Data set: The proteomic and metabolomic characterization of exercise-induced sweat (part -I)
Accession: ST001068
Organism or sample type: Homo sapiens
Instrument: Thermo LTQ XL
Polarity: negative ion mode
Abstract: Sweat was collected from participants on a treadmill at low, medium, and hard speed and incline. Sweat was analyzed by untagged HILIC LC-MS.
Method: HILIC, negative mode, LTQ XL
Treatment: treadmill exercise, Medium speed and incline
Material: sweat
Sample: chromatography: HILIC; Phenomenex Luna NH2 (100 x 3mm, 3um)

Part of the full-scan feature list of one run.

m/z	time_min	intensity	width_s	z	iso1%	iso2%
121.030	10.91	4.7e4	16	-	-	-
107.045	10.93	4.3e4	17	-	-	-
125.036	10.93	2.2e4	2	-	-	-
145.052	10.98	2.8e4	3	-	-	-
107.037	11.00	2.6e4	3	-	-	-
129.056	11.01	3.5e4	33	-	-	-
125.036	11.04	2.5e4	5	-	-	-
111.021	11.05	2.5e4	2	-	-	-
120.057	11.06	2.3e4	4	-	-	-
107.045	11.07	3.8e4	12	-	-	-
122.037	11.07	3.2e4	17	-	-	-
136.052	11.07	5.5e4	11	-	-	-
145.053	11.07	2.8e4	5	-	-	-
175.960	11.11	2.4e4	7	-	-	-
111.020	11.14	2.6e4	11	-	-	-
146.962	11.15	2.5e4	3	-	-	-
114.020	11.16	2.5e4	5	-	-	-
114.020	11.27	2.5e4	3	-	-	-
125.036	11.27	2.4e4	8	-	-	-
135.031	11.27	2.2e4	4	-	-	-
120.057	11.27	2.7e4	8	-	-	-
134.037	11.31	3.9e4	26	-	-	-
122.037	11.32	3.0e4	8	-	-	-
145.053	11.33	2.9e4	12	-	-	-
111.020	11.44	2.5e4	11	-	-	-
109.041	11.47	5.9e4	21	-	-	-
186.811	11.56	2.2e4	2	-	-	-
114.020	11.58	2.3e4	5	-	-	-
129.056	11.60	3.4e4	7	-	-	-
145.052	11.61	2.4e4	3	-	-	-
120.057	11.63	2.5e4	6	-	-	-
128.036	11.64	2.5e4	2	-	-	-
140.986	11.66	2.2e4	5	-	-	-
114.020	11.70	2.4e4	3	-	-	-
107.045	11.77	2.8e4	10	-	-	-
122.037	11.77	2.4e4	2	-	-	-
111.020	11.77	2.3e4	7	-	-	-
186.812	11.78	2.3e4	3	-	-	-
120.058	11.84	2.3e4	1	-	-	-
128.054	11.85	2.2e4	2	-	-	-
107.045	11.90	2.4e4	7	-	-	-
134.036	11.96	2.3e4	2	-	-	-
186.796	12.00	2.2e4	1	-	-	-
134.037	12.01	2.2e4	2	-	-	-
134.037	12.06	2.4e4	2	-	-	-
135.031	12.07	2.4e4	3	-	-	-
107.026	12.07	2.3e4	3	-	-	-
135.031	12.17	2.5e4	4	-	-	-
135.030	12.23	2.4e4	2	-	-	-
135.030	12.31	2.2e4	1	-	-	-
140.987	12.42	2.7e4	11	-	-	-
104.036	12.46	3.9e4	15	-	-	-
135.031	12.52	3.5e4	6	-	-	-
140.987	12.57	2.2e4	10	-	-	-
104.036	12.75	3.6e4	8	-	-	-
115.041	12.77	2.3e4	4	-	-	-
186.803	12.78	2.5e4	2	-	-	-
140.987	12.82	3.3e4	3	-	-	-
140.987	12.87	2.7e4	12	-	-	-
128.036	12.91	2.6e4	2	-	-	-
135.030	12.92	3.0e4	4	-	-	-
186.795	12.94	2.5e4	2	-	-	-
128.960	12.95	2.2e4	3	-	-	-
115.040	12.96	3.1e4	3	-	-	-
128.960	13.00	2.7e4	2	-	-	-
186.825	13.08	2.3e4	2	-	-	-
128.960	13.09	3.9e4	5	-	-	-
115.041	13.15	3.0e4	7	-	-	-
186.815	13.15	2.5e4	1	-	-	-
135.030	13.17	3.2e4	13	-	-	-
140.987	13.18	3.3e4	12	-	-	-
115.041	13.18	2.6e4	2	-	-	-
115.041	13.25	2.2e4	1	-	-	-
166.015	13.33	2.2e4	2	-	-	-
135.031	13.34	2.6e4	3	-	-	-
144.991	13.36	2.3e4	2	-	-	-
115.040	13.37	2.8e4	7	-	-	-
140.986	13.37	4.2e4	7	-	-	-
166.015	13.39	2.6e4	2	-	-	-
135.031	13.39	2.3e4	1	-	-	-
249.037	13.40	2.7e4	6	-	-	-
257.071	13.41	2.3e4	5	-	-	-
128.960	13.42	3.1e4	4	-	-	-
135.030	13.46	2.5e4	3	-	-	-
128.960	13.46	2.5e4	2	-	-	-
137.009	13.46	2.3e4	3	-	-	-
186.803	13.47	2.5e4	5	-	-	-
140.987	13.49	2.7e4	2	-	-	-
104.036	13.50	2.4e4	7	-	-	-
121.030	13.50	3.2e4	3	-	-	-
166.016	13.50	2.5e4	1	-	-	-
249.038	13.54	2.5e4	2	-	-	-
140.986	13.54	2.9e4	2	-	-	-
140.987	13.58	2.8e4	3	-	-	-
135.030	13.58	2.4e4	2	-	-	-
166.015	13.61	2.5e4	2	-	-	-
115.041	13.63	2.6e4	5	-	-	-
186.806	13.64	2.6e4	3	-	-	-
135.031	13.67	3.1e4	4	-	-	-
186.788	13.67	2.7e4	2	-	-	-
166.015	13.70	2.6e4	2	-	-	-
135.030	13.71	2.4e4	2	-	-	-
166.015	13.74	2.3e4	2	-	-	-
135.031	13.76	3.3e4	2	-	-	-
186.809	13.80	3.2e4	2	-	-	-
257.070	13.80	4.1e4	15	-	-	-
193.053	13.80	2.4e4	1	-	-	-
249.037	13.82	2.4e4	2	-	-	-
140.987	13.82	2.3e4	2	-	-	-
186.811	13.87	3.4e4	3	-	-	-
135.031	13.87	2.9e4	9	-	-	-
166.015	13.89	3.3e4	6	-	-	-
128.960	13.93	3.4e4	4	-	-	-
115.040	13.94	2.3e4	3	-	-	-
166.015	13.99	2.7e4	7	-	-	-
135.030	13.99	2.5e4	2	-	-	-
186.812	13.99	2.5e4	2	-	-	-
249.038	14.01	2.3e4	2	-	-	-
140.987	14.02	2.8e4	5	-	-	-
121.030	14.04	3.8e4	44	-	-	-
186.802	14.04	3.2e4	3	-	-	-
135.031	14.09	2.8e4	5	-	-	-
115.041	14.09	2.5e4	5	-	-	-
186.800	14.11	2.3e4	2	-	-	-
249.038	14.12	2.2e4	3	-	-	-
186.806	14.16	3.2e4	2	-	-	-
128.036	14.17	2.5e4	2	-	-	-
128.960	14.20	3.7e4	5	-	-	-
140.986	14.21	3.0e4	3	-	-	-
247.041	14.24	2.9e4	3	-	-	-
128.960	14.25	3.2e4	2	-	-	-
135.030	14.26	3.4e4	4	-	-	-
166.015	14.26	3.0e4	5	-	-	-
186.797	14.27	3.2e4	3	-	-	-
121.030	14.31	5.0e4	4	-	-	-
128.960	14.31	2.7e4	2	-	-	-
135.030	14.32	2.6e4	2	-	-	-
166.015	14.34	3.0e4	3	-	-	-
247.041	14.39	3.4e4	3	-	-	-
186.808	14.39	3.7e4	1	-	-	-
115.041	14.41	2.3e4	2	-	-	-
135.030	14.42	2.6e4	4	-	-	-
166.016	14.43	3.3e4	2	-	-	-
193.055	14.45	2.5e4	1	-	-	-
128.960	14.45	3.0e4	3	-	-	-
128.036	14.48	2.9e4	4	-	-	-
193.054	14.58	2.3e4	3	-	-	-
128.036	14.61	2.4e4	2	-	-	-
100.961	14.62	7.5e4	95	-	-	-
166.015	14.63	3.4e4	3	-	-	-
121.030	14.64	4.0e4	33	-	-	-
128.960	14.65	3.4e4	5	-	-	-
193.054	14.66	3.5e4	7	-	-	-
115.041	14.66	2.6e4	1	-	-	-
166.015	14.69	2.6e4	4	-	-	-
186.801	14.72	2.8e4	2	-	-	-
247.041	14.72	3.9e4	6	-	-	-
135.030	14.75	3.0e4	1	-	-	-
249.039	14.76	3.0e4	1	-	-	-
247.041	14.79	3.4e4	4	-	-	-
128.960	14.79	3.2e4	4	-	-	-
135.030	14.83	2.9e4	4	-	-	-
193.054	14.85	3.3e4	3	-	-	-
128.960	14.86	3.6e4	2	-	-	-
186.808	14.88	3.0e4	2	-	-	-
115.041	14.88	2.8e4	3	-	-	-
129.056	14.89	7.0e4	8	-	-	-
247.042	14.90	3.2e4	9	-	-	-
166.016	14.91	2.7e4	3	-	-	-
144.993	14.96	2.5e4	2	-	-	-
128.960	15.01	3.0e4	1	-	-	-
247.042	15.01	4.2e4	6	-	-	-
186.810	15.03	3.2e4	6	-	-	-
193.055	15.03	3.5e4	8	-	-	-
144.993	15.06	2.6e4	2	-	-	-
128.960	15.08	3.4e4	3	-	-	-
135.031	15.08	2.5e4	1	-	-	-
193.054	15.08	3.2e4	1	-	-	-
257.071	15.09	5.8e4	37	-	-	-
186.803	15.10	2.7e4	2	-	-	-
247.042	15.16	3.4e4	6	-	-	-
115.041	15.16	2.9e4	2	-	-	-
186.803	15.16	2.9e4	1	-	-	-
128.960	15.17	3.9e4	8	-	-	-
166.015	15.18	2.9e4	2	-	-	-
186.816	15.18	2.9e4	2	-	-	-
186.812	15.23	3.5e4	2	-	-	-
135.031	15.25	2.5e4	3	-	-	-
166.015	15.26	3.0e4	6	-	-	-
115.040	15.31	3.6e4	5	-	-	-
121.030	15.33	3.3e4	7	-	-	-
135.030	15.33	2.5e4	2	-	-	-
128.036	15.33	2.2e4	2	-	-	-
193.055	15.35	2.8e4	2	-	-	-
186.816	15.36	2.6e4	3	-	-	-
247.041	15.38	3.6e4	9	-	-	-
166.015	15.38	3.6e4	3	-	-	-
128.960	15.40	4.3e4	14	-	-	-
128.036	15.40	2.6e4	1	-	-	-
121.030	15.43	3.5e4	8	-	-	-
128.036	15.46	2.7e4	3	-	-	-
135.031	15.46	2.2e4	2	-	-	-
247.042	15.47	3.2e4	11	-	-	-
186.815	15.50	3.2e4	1	-	-	-
193.055	15.51	2.5e4	2	-	-	-
121.030	15.52	3.0e4	2	-	-	-
128.960	15.55	3.1e4	3	-	-	-
121.030	15.59	3.3e4	5	-	-	-
128.960	15.63	3.1e4	2	-	-	-
166.015	15.63	3.3e4	10	-	-	-
247.043	15.66	3.1e4	1	-	-	-
135.030	15.67	2.6e4	3	-	-	-
128.960	15.68	3.1e4	3	-	-	-
186.821	15.70	3.0e4	2	-	-	-
121.030	15.73	2.6e4	6	-	-	-
128.960	15.74	3.2e4	3	-	-	-
166.015	15.78	2.7e4	2	-	-	-
128.036	15.80	2.3e4	3	-	-	-
121.030	15.81	3.6e4	2	-	-	-
193.054	15.84	2.6e4	1	-	-	-
115.041	15.85	2.3e4	1	-	-	-
186.809	15.88	3.3e4	2	-	-	-
166.015	15.89	3.1e4	7	-	-	-
247.042	15.89	3.3e4	15	-	-	-
121.030	15.91	3.8e4	5	-	-	-
135.032	15.95	2.5e4	2	-	-	-
193.055	15.98	2.6e4	2	-	-	-
193.054	16.04	3.1e4	2	-	-	-
186.819	16.06	2.4e4	2	-	-	-
247.041	16.06	2.8e4	5	-	-	-
186.814	16.08	2.8e4	1	-	-	-
166.015	16.09	2.7e4	3	-	-	-
128.960	16.10	3.7e4	19	-	-	-
193.055	16.10	2.7e4	2	-	-	-
137.010	16.12	2.9e4	2	-	-	-
186.828	16.14	2.4e4	2	-	-	-
128.036	16.15	2.6e4	1	-	-	-
186.798	16.17	3.4e4	3	-	-	-
121.030	16.17	3.3e4	5	-	-	-
128.960	16.19	4.4e4	26	-	-	-
166.015	16.19	3.3e4	3	-	-	-
186.815	16.21	3.2e4	3	-	-	-
137.009	16.21	2.9e4	2	-	-	-
186.789	16.23	2.6e4	1	-	-	-
193.055	16.29	2.3e4	1	-	-	-
247.041	16.29	4.6e4	6	-	-	-
166.015	16.31	4.5e4	2	-	-	-
193.054	16.33	2.9e4	3	-	-	-
128.036	16.37	3.5e4	2	-	-	-
193.054	16.48	2.6e4	3	-	-	-
144.993	16.48	2.3e4	1	-	-	-
166.015	16.48	3.6e4	5	-	-	-
121.030	16.49	2.4e4	2	-	-	-
166.015	16.58	2.9e4	3	-	-	-
166.016	16.63	2.7e4	1	-	-	-
257.070	16.64	6.4e4	5	-	-	-
128.036	16.64	3.0e4	5	-	-	-
193.053	16.64	3.5e4	3	-	-	-
121.030	16.65	3.4e4	7	-	-	-
247.042	16.70	3.7e4	2	-	-	-
128.036	16.72	2.7e4	4	-	-	-
121.030	16.72	2.6e4	2	-	-	-
121.030	16.79	2.8e4	5	-	-	-
166.015	16.81	2.8e4	4	-	-	-
128.036	16.83	3.1e4	3	-	-	-
186.804	16.83	3.2e4	2	-	-	-
247.041	16.89	3.6e4	2	-	-	-
121.030	16.91	3.2e4	7	-	-	-
128.960	16.95	5.0e4	57	-	-	-
186.811	16.97	3.6e4	2	-	-	-
121.030	16.98	3.1e4	3	-	-	-
193.054	17.01	3.4e4	4	-	-	-
100.961	17.02	4.9e4	44	-	-	-
121.030	17.11	3.5e4	3	-	-	-
166.016	17.11	3.0e4	3	-	-	-
193.054	17.13	3.5e4	1	-	-	-
128.036	17.14	2.7e4	1	-	-	-
166.015	17.20	2.4e4	2	-	-	-
186.794	17.26	3.0e4	2	-	-	-
186.818	17.31	3.0e4	1	-	-	-
166.015	17.33	3.2e4	4	-	-	-
121.030	17.36	2.9e4	4	-	-	-
247.041	17.40	2.7e4	3	-	-	-
121.030	17.42	2.9e4	3	-	-	-
121.030	17.47	3.1e4	1	-	-	-
193.055	17.49	3.0e4	5	-	-	-
166.016	17.49	2.5e4	2	-	-	-
186.814	17.50	3.3e4	1	-	-	-
137.010	17.50	2.2e4	3	-	-	-
137.009	17.58	2.6e4	3	-	-	-
128.036	17.63	3.1e4	2	-	-	-
166.015	17.64	3.0e4	8	-	-	-
100.961	17.65	4.6e4	44	-	-	-
121.030	17.65	2.7e4	2	-	-	-
115.040	17.68	2.2e4	1	-	-	-
137.010	17.70	3.1e4	2	-	-	-
186.806	17.75	2.8e4	1	-	-	-
128.036	17.78	2.8e4	3	-	-	-
166.015	17.78	2.7e4	3	-	-	-
121.030	17.81	2.6e4	3	-	-	-
121.030	17.84	2.4e4	1	-	-	-
166.015	17.88	2.9e4	1	-	-	-
128.960	17.96	5.3e4	22	-	-	-
121.030	17.99	3.2e4	2	-	-	-
193.054	18.00	2.7e4	3	-	-	-
186.821	18.01	2.6e4	3	-	-	-
186.805	18.09	2.6e4	2	-	-	-
121.031	18.09	3.4e4	2	-	-	-
137.010	18.11	3.4e4	2	-	-	-
186.808	18.12	3.5e4	2	-	-	-
166.016	18.17	3.1e4	1	-	-	-
128.036	18.24	2.6e4	3	-	-	-
186.814	18.25	3.3e4	2	-	-	-
193.055	18.30	4.1e4	7	-	-	-
128.035	18.30	4.0e4	2	-	-	-
186.802	18.31	3.4e4	2	-	-	-
128.960	18.33	3.6e4	3	-	-	-
166.015	18.34	2.4e4	3	-	-	-
121.030	18.36	3.0e4	10	-	-	-
128.036	18.38	2.6e4	2	-	-	-
193.054	18.46	2.9e4	3	-	-	-
193.054	18.56	3.5e4	7	-	-	-
121.030	18.63	2.3e4	6	-	-	-
193.054	18.69	3.9e4	2	-	-	-
128.036	18.80	2.3e4	3	-	-	-
186.788	18.81	2.7e4	2	-	-	-
121.030	18.82	3.7e4	11	-	-	-
193.054	18.86	3.1e4	5	-	-	-
137.010	18.91	2.7e4	1	-	-	-
128.960	18.95	4.4e4	15	-	-	-
121.030	19.00	3.1e4	3	-	-	-
128.036	19.11	2.3e4	4	-	-	-
100.961	19.13	4.3e4	58	-	-	-
186.811	19.15	2.9e4	3	-	-	-
193.055	19.20	2.9e4	1	-	-	-
129.056	19.31	3.1e4	12	-	-	-
193.054	19.31	3.0e4	8	-	-	-
121.030	19.34	3.0e4	5	-	-	-
193.055	19.41	2.7e4	4	-	-	-
186.818	19.44	2.7e4	2	-	-	-
193.055	19.58	3.4e4	6	-	-	-
137.010	19.60	2.9e4	1	-	-	-
128.036	19.64	2.8e4	3	-	-	-
193.054	19.66	3.0e4	5	-	-	-
121.030	19.68	3.6e4	2	-	-	-
186.811	19.70	2.7e4	2	-	-	-
186.792	19.70	3.3e4	1	-	-	-
121.030	19.73	2.6e4	3	-	-	-
129.056	19.74	3.5e4	23	-	-	-
137.010	19.75	2.7e4	1	-	-	-
166.015	19.75	2.4e4	3	-	-	-
193.054	19.82	3.2e4	6	-	-	-
128.036	19.82	3.3e4	3	-	-	-
121.030	19.84	2.8e4	6	-	-	-
128.036	19.94	2.5e4	3	-	-	-
193.055	19.94	2.5e4	1	-	-	-
193.054	20.02	2.6e4	3	-	-	-
186.808	20.04	3.6e4	1	-	-	-
128.036	20.08	3.0e4	2	-	-	-
121.030	20.08	2.8e4	7	-	-	-
186.799	20.13	2.2e4	2	-	-	-
128.036	20.14	2.6e4	3	-	-	-
121.030	20.17	3.0e4	2	-	-	-
193.054	20.19	3.3e4	8	-	-	-
128.036	20.21	2.4e4	2	-	-	-
129.056	20.26	3.6e4	14	-	-	-
128.036	20.30	2.4e4	2	-	-	-
100.961	20.40	5.0e4	19	-	-	-
121.030	20.41	2.5e4	2	-	-	-
137.009	20.42	2.4e4	2	-	-	-
193.054	20.47	3.2e4	12	-	-	-
121.030	20.54	2.7e4	5	-	-	-
193.054	20.63	3.1e4	7	-	-	-
128.960	20.69	4.5e4	21	-	-	-
137.009	20.70	2.2e4	2	-	-	-
186.825	20.73	2.8e4	1	-	-	-
121.030	20.74	2.7e4	2	-	-	-
193.054	20.79	4.1e4	9	-	-	-
129.056	20.79	3.8e4	22	-	-	-
186.800	20.80	2.5e4	2	-	-	-
128.036	20.83	2.4e4	2	-	-	-
193.054	20.90	2.9e4	9	-	-	-
186.799	21.00	2.2e4	2	-	-	-
121.030	21.01	2.5e4	2	-	-	-
193.055	21.04	3.8e4	6	-	-	-
186.804	21.07	2.9e4	3	-	-	-
121.030	21.14	2.6e4	3	-	-	-
186.806	21.16	2.6e4	3	-	-	-
129.056	21.18	4.0e4	21	-	-	-
193.054	21.22	3.3e4	7	-	-	-
129.056	21.25	2.9e4	3	-	-	-
186.792	21.26	3.1e4	3	-	-	-
137.009	21.30	2.3e4	2	-	-	-
121.030	21.34	2.9e4	2	-	-	-
186.807	21.40	3.0e4	2	-	-	-
